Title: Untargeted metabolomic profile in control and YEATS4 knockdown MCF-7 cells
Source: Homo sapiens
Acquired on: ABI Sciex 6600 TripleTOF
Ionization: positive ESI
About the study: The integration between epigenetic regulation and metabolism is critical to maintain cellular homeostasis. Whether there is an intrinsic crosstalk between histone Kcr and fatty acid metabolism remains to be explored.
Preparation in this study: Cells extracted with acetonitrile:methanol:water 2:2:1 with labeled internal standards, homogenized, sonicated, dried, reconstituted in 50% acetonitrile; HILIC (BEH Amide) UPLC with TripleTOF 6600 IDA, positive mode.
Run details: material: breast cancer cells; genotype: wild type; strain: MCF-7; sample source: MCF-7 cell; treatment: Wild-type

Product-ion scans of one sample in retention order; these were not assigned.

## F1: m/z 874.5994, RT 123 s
High [25-100%] | 861.6622, 874.5897, 184.0813
Mid [5-25%] | 421.3058, 815.5399, 839.5782, 856.6243, 193.0565, 201.0977, 207.1736, 221.9436, 289.0096, 328.9438, 330.9554, 347.9843, 372.6624, 399.9769, 401.1638, 417.8571, 504.3768, 522.3479, 537.5043, 581.3904, 599.5027, 601.5346, 624.6850, 627.1533, 629.3937

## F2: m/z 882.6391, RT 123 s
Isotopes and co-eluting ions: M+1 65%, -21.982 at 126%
High [25-100%] | 882.6420, 184.0775
Low [0-5%] | 781.5585, 797.6152, 823.5541, 874.6146, 56.0524, 86.1002, 141.1431, 185.0914, 310.9146, 354.1513, 354.3841, 389.7421, 430.0420, 444.9893, 479.4675, 529.1697, 597.5016, 605.2595, 623.6562, 625.3912, 625.5319, 678.4147, 699.5366, 716.4498, 718.5842, 741.5992

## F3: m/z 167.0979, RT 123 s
High [25-100%] | 81.0477
Mid [5-25%] | 122.0776, 94.0681, 139.1052, 150.0620
Low [0-5%] | 54.0359, 67.0576

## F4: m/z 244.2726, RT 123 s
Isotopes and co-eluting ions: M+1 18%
High [25-100%] | 83.0872, 67.0553, 180.1800, 81.0705, 95.0863, 71.0867, 57.0713, 97.1032, 69.0715, 121.1029, 107.0887, 55.0562, 163.1564, 130.0676, 79.0573, 93.0730
Mid [5-25%] | 100.0782, 43.0572, 62.0607, 124.1124, 208.1761, 244.2763, 44.0496, 110.0982, 111.0869, 114.0917, 131.0921, 146.0656

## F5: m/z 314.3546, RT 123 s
High [25-100%] | 314.3587, 136.0655, 69.0726, 71.0915, 81.0705, 83.0872, 95.0877, 107.0916, 130.0708, 180.1875, 244.2719, 296.1297
Mid [5-25%] | 55.0541, 57.0713, 67.0599, 82.0669, 90.0888, 91.0450, 93.0784, 97.0977, 102.9326, 112.0712, 115.0604, 120.0889, 121.0859, 123.9606, 131.0648, 135.0232

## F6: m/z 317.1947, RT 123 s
High [25-100%] | 147.0831, 143.0848
Mid [5-25%] | 104.0721, 119.0900, 44.0514, 67.8887, 72.0832, 74.0605, 81.0692, 86.1002, 87.0862, 90.0621, 106.0832, 115.0951, 129.1108, 134.0647, 136.0605, 153.0342, 175.1133, 178.0809, 180.1743, 185.0589, 192.0229, 221.8411, 225.0447, 226.1931, 229.1065, 251.7970

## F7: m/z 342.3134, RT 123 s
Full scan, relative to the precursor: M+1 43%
High [25-100%] | 282.2925
Mid [5-25%] | 99.0587, 62.0629, 62.9953, 68.0324, 69.0797, 79.0585, 83.0898, 97.1018, 109.1080, 119.0946, 136.0359, 147.0882, 162.8478, 163.1528, 175.9251, 190.8155, 209.1465, 257.1078, 268.0818, 280.2632, 282.8761, 314.0996, 320.3900, 328.8623, 224.9814, 226.0388, 226.1867

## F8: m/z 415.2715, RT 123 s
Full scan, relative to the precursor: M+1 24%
High [25-100%] | 169.1012, 70.0667, 141.1080
Mid [5-25%] | 134.0826, 282.1957, 86.0989, 247.1732, 229.1661, 300.1993, 185.1334
Low [0-5%] | 157.1400, 397.2552, 116.0772, 144.0682, 254.1911, 415.2669

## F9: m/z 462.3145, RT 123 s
High [25-100%] | 169.1067, 341.0302, 133.0918, 141.1047, 247.1732, 70.0690, 89.0606, 147.0711, 190.0998, 282.2004, 415.2813, 429.1157
Mid [5-25%] | 73.0517, 76.9941, 86.1041, 109.8506, 134.0842, 136.1097, 144.0649, 145.0940, 149.0257, 159.1459, 164.1434, 177.1182, 184.0756, 204.9585, 207.1695, 209.1200

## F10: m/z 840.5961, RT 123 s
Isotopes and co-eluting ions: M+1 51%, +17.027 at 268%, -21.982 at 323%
High [25-100%] | 840.5925, 699.5589, 184.0832
Mid [5-25%] | 186.0946, 681.5554, 755.5762, 782.5765, 804.5921, 98.8755, 101.0676, 177.1163, 185.0780, 187.8626, 273.7839, 285.2803, 334.3748, 378.4388, 415.8342, 442.8367, 449.2388, 449.8377, 482.2627, 492.2392, 501.9746, 513.6096, 521.3879, 533.2478, 535.3138

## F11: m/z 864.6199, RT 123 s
High [25-100%] | 184.0775
Mid [5-25%] | 840.5721, 185.0818
Low [0-5%] | 186.0869, 699.5552, 862.0046, 125.0065, 527.5771, 755.5608, 804.5881, 806.5865, 807.5927, 830.6110

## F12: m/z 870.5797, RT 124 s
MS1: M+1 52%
High [25-100%] | 864.6722, 870.5794
Mid [5-25%] | 184.0775, 729.6003, 811.5153, 185.0780, 219.0263, 389.9946, 687.5157, 852.5981
Low [0-5%] | 198.9650, 207.9592, 210.8837, 221.7720, 236.7420, 260.0411, 265.2499, 278.8087, 285.7030, 309.2838, 334.9585, 337.4116, 345.7674, 356.2490, 357.2285, 391.8702, 395.1264, 415.7998

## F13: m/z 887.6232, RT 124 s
High [25-100%] | 184.0832, 870.5753, 262.0551, 811.5114
Mid [5-25%] | 185.0876, 238.9679, 549.4759, 802.5922, 828.5750, 131.9689, 135.9769, 164.7977, 236.9301, 243.0127, 287.9713, 354.6751, 362.8096, 375.3640, 413.1904, 461.3746, 490.8434, 494.3618, 557.9251, 566.6161, 573.4207, 585.7462, 603.5423, 612.2081

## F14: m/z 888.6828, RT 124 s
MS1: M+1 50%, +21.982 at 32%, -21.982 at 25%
High [25-100%] | 888.6772, 184.0813
Low [0-5%] | 625.5424, 830.6110, 831.6036, 90.9820, 145.9399, 176.1283, 185.0856, 192.0307, 204.0962, 240.2427, 262.0642, 264.0382, 299.9510, 328.0472, 333.7943, 362.3895, 369.9408, 385.1308, 393.0730, 395.6937, 396.9331, 460.0956, 474.4004, 480.3234, 495.2965, 570.9633

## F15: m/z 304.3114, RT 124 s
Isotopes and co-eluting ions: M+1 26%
High [25-100%] | 91.0571, 212.2450, 58.0693
Mid [5-25%] | 69.0726, 71.0891, 103.1166, 113.0701, 142.1851, 146.0706, 156.9779, 202.1693, 209.1443, 229.1320, 256.0137, 256.2701, 287.1133, 192.9627, 195.2123, 196.1107, 199.0581, 201.1714, 202.0434, 202.9513, 203.0995, 205.9938, 210.1109, 211.7498, 212.8290

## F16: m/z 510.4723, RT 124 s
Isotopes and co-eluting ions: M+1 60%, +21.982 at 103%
High [25-100%] | 510.4738, 85.0302, 304.3039
Mid [5-25%] | 71.0867, 451.4188, 45.0344, 59.0382, 65.8968, 84.0804, 91.0517, 105.0392, 120.1413, 166.0158, 176.1637, 183.8258, 210.9592, 285.1544, 286.1306, 311.2194, 338.2871, 339.2649, 357.6801, 366.1579, 367.1321, 408.3907, 411.3582, 441.3974, 453.1283

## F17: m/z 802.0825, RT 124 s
High [25-100%] | 184.0793
Mid [5-25%] | 743.4870, 619.4935, 510.4738, 802.0943, 86.1014, 146.9654, 151.9183, 170.2012, 203.2478, 232.7563, 359.6870, 363.1656, 374.0498, 420.7433, 423.0642, 434.0995, 487.0023, 489.7571, 507.2371, 521.4584, 533.7767, 582.5836, 617.8506, 656.9246, 661.4385, 663.6270, 707.5919

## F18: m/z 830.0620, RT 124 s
High [25-100%] | 184.0774, 822.6386, 771.5366
Mid [5-25%] | 647.5032, 770.5102, 146.9842, 86.1014, 625.5352, 646.5059, 828.0205
Low [0-5%] | 54.9374, 104.1137, 168.0774, 185.2041, 201.9795, 224.2442, 264.3030, 267.8816, 290.0043, 312.7808, 355.1754, 361.1010, 388.4557, 389.8224, 398.2136, 407.0031, 413.6989, 446.3836

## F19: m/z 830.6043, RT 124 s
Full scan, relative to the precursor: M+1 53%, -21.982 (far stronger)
High [25-100%] | 830.5986
Mid [5-25%] | 184.0793, 771.5248
Low [0-5%] | 647.5283, 828.0408, 86.1014, 812.5764

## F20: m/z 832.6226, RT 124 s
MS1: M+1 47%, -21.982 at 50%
High [25-100%] | 832.6249, 184.0793
Low [0-5%] | 830.6067

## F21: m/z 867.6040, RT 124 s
High [25-100%] | 832.6168
Mid [5-25%] | 184.0774
Low [0-5%] | 867.5961

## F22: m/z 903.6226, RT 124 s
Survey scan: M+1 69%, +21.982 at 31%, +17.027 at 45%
High [25-100%] | 903.6204, 867.6954, 726.5967, 885.6212, 184.0851, 765.9061, 782.6038, 844.5492
Mid [5-25%] | 67.9235, 70.9647, 84.9396, 129.1507, 152.9698, 190.0552, 239.1417, 282.0375, 344.2767, 378.2692, 408.1777, 427.3590, 462.9697, 464.8797, 527.3607, 552.5206, 553.8361, 566.4921, 604.5438, 691.4012

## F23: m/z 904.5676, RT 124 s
High [25-100%] | 121.9286, 886.5876, 181.0374, 192.1709, 210.1536, 223.8130, 259.9526, 310.7659, 311.7527, 398.3342, 404.3310, 412.9360, 428.1845, 438.6675, 445.1671, 458.1170, 473.0543, 474.0421, 474.4706, 479.1382, 481.6979, 493.5870, 494.7148, 509.3726, 512.2186, 517.8383, 520.0088, 541.1857

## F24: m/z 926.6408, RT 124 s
High [25-100%] | 926.6328, 904.6388, 780.5764, 822.6951, 828.5989
Mid [5-25%] | 159.1033, 184.0774, 191.7931, 234.0208, 291.9365, 299.7294, 331.0039, 335.3005, 397.9248, 405.4084, 430.8437, 435.8845, 443.4341, 458.2945, 470.2951, 475.9380, 481.4574, 502.0563, 528.9724, 537.5823, 539.5392, 552.6824, 553.2574

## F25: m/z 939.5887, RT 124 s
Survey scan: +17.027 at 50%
High [25-100%] | 184.0793, 854.5768, 871.5912, 903.7429, 61.8958, 71.9067, 77.8920, 144.1087, 180.1554, 185.0779, 209.0651, 215.7792, 239.9835, 267.8678, 295.8274, 320.2993, 340.4178, 345.0724, 349.8376, 357.7412, 375.0780, 388.8824, 455.9778, 468.5017, 490.3980, 596.4336, 597.3641, 632.9913

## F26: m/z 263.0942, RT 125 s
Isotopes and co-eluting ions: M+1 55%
High [25-100%] | 86.0089, 132.0173, 158.0857, 174.0492, 263.0981, 73.9590, 82.0910, 86.8922, 91.0530, 91.8729, 100.0262, 123.8558, 130.0675, 144.0749, 146.0486, 151.9287, 172.8480, 173.0772, 176.0611, 192.0462, 211.9401, 219.1053, 235.0927, 237.1334, 190.0745, 191.8749, 194.7786, 195.8962

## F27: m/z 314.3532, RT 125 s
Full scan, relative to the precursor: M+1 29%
High [25-100%] | 314.3536, 136.0670, 90.0941, 120.0904, 121.0858, 124.9467, 303.2506
Mid [5-25%] | 62.0640, 69.0726, 72.0784, 82.0452, 83.0155, 91.0557, 129.1188, 132.0141, 137.0689, 155.0400, 158.0556, 164.0371, 174.9868, 208.0584, 226.2479, 240.9751, 245.0896, 252.1316, 263.0958, 269.1228, 278.2527

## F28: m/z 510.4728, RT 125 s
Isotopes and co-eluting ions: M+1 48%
High [25-100%] | 510.4770
Mid [5-25%] | 85.0328, 314.3561, 339.3063, 459.2035, 72.0414, 81.0679, 84.8916, 87.0573, 88.8657, 95.9764, 97.0630, 130.0931, 170.0821, 176.0331, 195.9356, 201.8157, 236.2103, 243.0828, 246.9567, 250.2961, 259.2235, 389.0792, 394.3724, 398.3286, 417.4950, 476.2232, 493.1312

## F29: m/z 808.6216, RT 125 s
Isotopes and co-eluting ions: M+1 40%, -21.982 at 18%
High [25-100%] | 808.6191, 184.0793

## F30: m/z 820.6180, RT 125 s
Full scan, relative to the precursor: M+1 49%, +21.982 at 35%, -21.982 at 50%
High [25-100%] | 820.6083, 184.0774
Mid [5-25%] | 818.6047, 761.4747, 679.5826
Low [0-5%] | 759.4478, 185.0817, 201.1534, 637.4507, 677.5838, 800.5905, 802.5402, 810.6185, 162.9607, 207.9429, 224.7453, 238.8353, 295.1051, 319.0003, 344.7384, 356.1136, 371.8759, 388.9489, 405.4339, 406.8046, 410.0623, 433.4292, 438.1320

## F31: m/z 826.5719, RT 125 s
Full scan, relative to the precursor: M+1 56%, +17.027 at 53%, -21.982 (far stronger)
High [25-100%] | 826.5775, 767.4860, 820.6325
Mid [5-25%] | 643.5006, 184.0774
Low [0-5%] | 125.0033, 262.0641, 679.6083, 741.5684, 761.5019, 808.5392, 52.0473, 57.0447, 86.0975, 182.0524, 211.1797, 221.8766, 275.3184, 319.3895, 351.1847, 361.2692, 378.9611, 391.2110, 421.3777, 427.9897, 505.6051, 512.2917, 521.4840

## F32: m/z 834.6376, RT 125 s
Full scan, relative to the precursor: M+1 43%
High [25-100%] | 834.6376, 184.0793

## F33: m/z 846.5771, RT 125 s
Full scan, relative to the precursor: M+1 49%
High [25-100%] | 846.5680, 787.4943, 701.5859
Mid [5-25%] | 184.0813, 842.6266, 705.6045, 436.7622, 507.7975, 741.1704, 786.4969, 824.5947, 828.5665, 834.1098
Low [0-5%] | 151.0241, 180.8011, 204.0038, 218.0394, 226.0894, 234.8644, 248.7289, 255.3103, 268.0450, 274.8243, 374.7650, 380.7497, 399.3249, 407.4285, 417.7277

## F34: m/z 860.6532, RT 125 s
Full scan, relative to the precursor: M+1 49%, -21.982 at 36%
High [25-100%] | 860.6432, 184.0793
Mid [5-25%] | 846.5803
Low [0-5%] | 262.0505, 86.1001, 187.1966, 650.4892, 780.6039, 787.4865, 801.5292, 857.9696

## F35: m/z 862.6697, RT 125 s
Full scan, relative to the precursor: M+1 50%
High [25-100%] | 862.6729, 184.0793
Mid [5-25%] | 860.6516

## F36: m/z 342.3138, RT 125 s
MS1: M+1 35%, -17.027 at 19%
High [25-100%] | 282.2902, 99.0601, 230.2546
Mid [5-25%] | 57.0723, 62.0596, 74.0630, 135.1229, 212.2370, 307.0240, 58.0651, 67.0587, 71.0844, 85.0199, 95.0932, 97.0921, 138.9859, 164.9727, 213.9274, 268.0934, 269.2590, 284.0900, 289.2056, 297.3014, 314.7725, 324.1239, 324.2656, 337.1071, 229.1151

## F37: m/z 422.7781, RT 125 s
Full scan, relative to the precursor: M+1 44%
High [25-100%] | 341.1833, 135.0820, 184.0833, 367.2050
Mid [5-25%] | 48.0669, 51.0153, 112.8745, 114.0677, 166.0358, 192.1087, 226.8255, 229.1193, 249.7207, 274.7359, 282.3020, 288.7708, 295.2114, 320.8682, 335.3650, 345.0048, 368.2209, 369.2329, 262.2896, 263.1347, 267.0199, 269.7597, 271.9685, 274.8687

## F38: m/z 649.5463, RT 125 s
High [25-100%] | 184.0775, 185.0799
Mid [5-25%] | 87.0403, 89.0619, 107.0916, 145.0077, 195.1241, 300.2188, 315.1017, 352.3578, 375.3613, 465.7318, 467.3254, 487.0863, 493.4405, 436.6832, 437.3677, 439.8961, 440.2498, 440.4769, 442.0297, 445.8288, 446.5086, 450.7384, 452.4138, 453.6792, 453.9785, 454.2631

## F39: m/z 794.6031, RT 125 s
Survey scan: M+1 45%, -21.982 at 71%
High [25-100%] | 794.6016, 184.0794
Mid [5-25%] | 653.5829
Low [0-5%] | 185.0818, 735.4657

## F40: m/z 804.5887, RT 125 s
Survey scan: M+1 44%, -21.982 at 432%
High [25-100%] | 804.5883, 184.0794
Low [0-5%] | 796.6273, 745.5044, 86.0963

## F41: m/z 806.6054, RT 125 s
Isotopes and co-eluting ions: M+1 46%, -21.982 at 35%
High [25-100%] | 806.6026, 184.0794
Mid [5-25%] | 804.5842

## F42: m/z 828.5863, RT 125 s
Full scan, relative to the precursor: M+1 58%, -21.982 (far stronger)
High [25-100%] | 806.6106
Mid [5-25%] | 184.0813, 828.5872

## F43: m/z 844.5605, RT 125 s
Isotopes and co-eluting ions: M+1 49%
High [25-100%] | 828.5751
Mid [5-25%] | 703.6016, 785.4807, 184.0813, 769.4966, 645.5203
Low [0-5%] | 154.8512, 165.1334, 193.8932, 221.1153, 233.0717, 257.2610, 259.7216, 330.1174, 350.0927, 416.3273, 419.5078, 423.0095, 445.1703, 456.8698, 458.1894, 488.3650, 511.3095, 522.3159, 532.5017, 555.6636, 583.6155, 584.1657

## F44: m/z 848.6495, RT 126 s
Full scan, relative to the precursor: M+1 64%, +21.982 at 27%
High [25-100%] | 848.6428, 184.0775
Mid [5-25%] | 844.5945, 703.5829, 785.4886, 789.5271
Low [0-5%] | 133.8207, 575.5328, 707.5885, 791.5739, 830.6030, 162.9626, 177.8559, 209.8259, 262.0870, 342.8077, 345.3520, 357.9062, 394.2302, 416.4506, 417.3832, 455.8490, 461.2177, 467.2859, 468.3681, 547.7642, 549.2388, 557.1022

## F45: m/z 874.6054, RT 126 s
High [25-100%] | 874.5981, 848.6510, 815.5319, 184.0775, 754.5723
Mid [5-25%] | 789.5231, 838.5972, 856.6327, 71.0761, 71.8817, 98.9482, 150.9983, 186.2384, 208.1883, 233.1597, 338.4192, 356.1536, 356.7585, 375.1761, 382.6719, 393.2347, 394.4479, 434.5273, 470.4325, 547.2545, 576.7674, 584.0638, 626.9739

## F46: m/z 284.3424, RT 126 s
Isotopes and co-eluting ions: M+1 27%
High [25-100%] | 284.3435, 136.0688, 60.0849, 109.1036, 266.3015
Mid [5-25%] | 54.9853, 75.9275, 81.0692, 89.0646, 98.0625, 110.0274, 128.0988, 149.0531, 151.0846, 152.0293, 155.1276, 172.0987, 194.0478, 207.9896, 210.1150, 211.0818, 218.0499, 221.0422, 223.1240, 265.2476, 282.3256, 188.9197, 191.0116

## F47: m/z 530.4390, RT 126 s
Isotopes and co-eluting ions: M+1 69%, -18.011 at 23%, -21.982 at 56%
High [25-100%] | 530.4411
Mid [5-25%] | 431.8421, 60.0479, 79.0348, 83.0860, 122.0435, 140.8160, 147.0643, 159.9448, 161.1360, 180.1027, 185.8282, 185.9355, 197.7991, 205.0128, 237.8829, 278.1052, 282.2760, 283.7821, 300.2918, 320.9261, 341.2976, 356.2332, 356.9019, 362.3628, 372.2583, 373.7755, 395.4003

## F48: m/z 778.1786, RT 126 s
High [25-100%] | 184.0794

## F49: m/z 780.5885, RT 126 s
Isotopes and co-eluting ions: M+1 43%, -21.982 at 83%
High [25-100%] | 780.5885, 184.0794
Low [0-5%] | 778.5677

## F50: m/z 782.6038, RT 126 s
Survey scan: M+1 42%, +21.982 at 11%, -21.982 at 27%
High [25-100%] | 782.6041, 184.0794
Mid [5-25%] | 780.5885

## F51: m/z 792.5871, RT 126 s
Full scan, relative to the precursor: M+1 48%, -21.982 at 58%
High [25-100%] | 782.6002, 184.0794
Mid [5-25%] | 651.5509, 792.5825
